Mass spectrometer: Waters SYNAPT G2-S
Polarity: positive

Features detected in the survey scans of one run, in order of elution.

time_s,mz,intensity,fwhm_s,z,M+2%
103,269.854,1.1e3,15,-,-
103,101.942,6.0e2,23,-,-
103,100.948,5.9e2,12,-,-
103,256.927,5.2e2,17,-,-
103,163.116,4.3e2,7,-,-
103,126.051,4.1e2,4,-,-
103,371.021,4.0e2,5,-,-
103,185.930,3.9e2,14,-,-
103,301.044,2.9e2,6,-,-
104,313.047,2.1e3,8,-,-
104,267.856,2.0e3,15,-,-
104,179.069,8.6e2,26,-,-
104,273.825,7.3e2,20,-,-
104,297.071,6.4e2,10,-,-
104,277.868,4.0e2,21,-,-
105,271.828,6.9e2,21,-,-
105,207.996,5.6e2,22,-,-
105,312.865,3.5e2,10,-,-
106,283.292,1.2e3,24,-,-
106,248.877,8.0e2,22,-,-
106,143.958,6.5e2,18,-,-
106,252.850,6.3e2,17,-,-
106,229.158,5.9e2,43,-,-
106,321.823,5.4e2,13,-,-
106,175.154,4.4e2,7,-,-
106,250.875,3.8e2,6,-,-
107,169.910,9.7e2,44,-,-
107,284.863,5.5e2,14,-,-
107,271.850,5.2e2,12,-,-
107,139.110,5.1e2,21,-,-
107,299.016,4.8e2,22,-,-
107,186.931,4.5e2,13,-,-
107,291.905,3.3e2,12,-,-
108,203.149,3.5e3,8,1,-
108,255.855,1.1e3,8,-,-
108,303.263,9.8e2,22,-,-
108,293.886,8.5e2,18,-,-
108,237.882,6.2e2,14,-,-
108,294.894,5.5e2,22,-,-
108,209.202,5.3e2,18,-,-
109,219.960,1.9e3,7,-,-
109,219.224,1.3e3,53,-,-
109,220.876,1.0e3,22,-,-
109,168.000,9.9e2,8,-,-
109,221.958,7.9e2,9,-,-
109,248.881,6.2e2,13,-,-
109,249.891,5.3e2,20,-,-
109,321.279,5.2e2,14,-,-
109,376.223,5.2e2,5,-,-
109,281.973,4.9e2,7,-,-
109,345.862,4.5e2,7,-,-
109,253.877,4.5e2,19,-,-
109,182.197,4.2e2,6,-,-
109,186.963,3.7e2,6,-,-
109,172.980,2.8e2,6,-,-
110,149.132,1.3e3,112,-,-
110,201.989,1.1e3,10,-,-
110,238.849,1.1e3,23,-,-
110,142.958,8.1e2,11,-,-
110,203.870,6.8e2,19,-,-
110,118.915,6.5e2,77,-,-
110,320.235,5.3e2,27,-,-
110,249.885,4.9e2,11,-,-
110,303.930,3.0e2,6,-,-
111,253.857,1.5e3,20,-,-
111,217.873,1.3e3,19,-,-
111,155.975,1.2e3,15,-,-
111,229.991,1.2e3,11,-,-
111,313.309,9.3e2,15,-,-
111,140.984,8.1e2,14,-,-
111,137.130,6.1e2,64,-,-
111,110.002,5.0e2,32,-,-
111,119.080,4.9e2,10,-,-
111,309.972,4.2e2,18,-,-
111,250.139,3.8e2,15,-,-
112,277.888,1.3e3,19,-,-
112,119.044,7.5e2,4,-,-
112,275.916,7.2e2,17,-,-
112,196.922,6.9e2,23,-,-
112,147.043,6.4e2,6,-,-
112,183.977,6.4e2,14,-,-
112,137.044,6.1e2,18,-,-
112,336.905,5.1e2,9,-,-
112,186.926,4.9e2,11,-,-
112,194.962,4.4e2,15,-,-
112,337.871,4.3e2,5,-,-
112,288.834,3.8e2,10,-,-
112,253.109,3.1e2,7,-,-
113,114.959,1.7e3,15,-,-
113,136.073,1.2e3,7,-,-
113,397.248,9.2e2,43,-,-
113,184.891,6.8e2,12,-,-
113,210.944,5.8e2,23,-,-
113,281.079,5.5e2,12,-,-
113,315.879,5.3e2,12,-,-
113,239.975,5.2e2,13,-,-
113,328.865,3.5e2,15,-,-
113,267.976,3.1e2,10,-,-
115,313.223,5.5e3,7,1,-
115,136.929,4.5e3,134,-,-
